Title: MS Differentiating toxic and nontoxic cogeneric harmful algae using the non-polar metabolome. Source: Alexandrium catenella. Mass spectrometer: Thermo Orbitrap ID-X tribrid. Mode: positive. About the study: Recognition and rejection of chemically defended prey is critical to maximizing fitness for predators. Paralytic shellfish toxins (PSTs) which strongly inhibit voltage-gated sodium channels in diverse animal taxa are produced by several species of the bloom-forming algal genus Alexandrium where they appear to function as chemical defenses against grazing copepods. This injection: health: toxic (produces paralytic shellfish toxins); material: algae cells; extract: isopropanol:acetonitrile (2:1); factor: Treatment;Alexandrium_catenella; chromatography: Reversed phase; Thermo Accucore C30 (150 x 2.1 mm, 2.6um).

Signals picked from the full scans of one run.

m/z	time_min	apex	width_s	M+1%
1430.046	7.47	9.9e5	7	-
1868.398	7.47	9.9e5	4	-
1051.852	7.47	8.6e5	11	-
1050.848	7.47	7.6e5	9	-
1571.993	7.47	7.5e5	4	72
961.668	7.47	6.5e5	6	-
1431.049	7.48	1.6e6	4	35
1687.376	7.48	1.0e6	3	81
1711.381	7.48	9.5e5	7	94
1685.367	7.48	8.0e5	2	-
876.708	7.48	5.4e5	3	-
1068.801	7.49	3.3e6	4	76
1544.093	7.49	2.7e6	4	113
815.547	7.49	2.6e6	4	66
842.724	7.49	2.4e6	3	-
808.739	7.49	1.1e6	3	-
950.802	7.49	9.7e5	3	-
1577.159	7.49	6.5e5	2	-
1021.805	7.49	6.4e5	3	-
738.661	7.50	4.9e6	4	44
776.677	7.50	3.0e6	3	36
1062.849	7.50	2.3e6	4	65
819.648	7.50	2.2e6	4	57
1076.864	7.50	1.4e6	3	87
1034.838	7.50	1.1e6	8	-
1037.836	7.50	1.0e6	4	45
870.755	7.50	8.6e5	3	-
834.755	7.50	6.9e5	2	-
823.758	7.50	5.7e5	2	-
1432.003	7.50	5.4e5	3	-
764.677	7.51	2.6e6	5	57
997.726	7.51	9.3e5	3	-
822.755	7.51	5.9e5	3	-
1170.906	7.51	4.8e5	4	-
940.796	7.52	1.3e6	2	-
734.588	7.52	8.3e5	3	44
1407.138	7.52	7.8e5	3	57
971.710	7.52	6.5e5	3	-
700.624	7.52	5.3e5	3	-
897.694	7.53	3.0e6	3	67
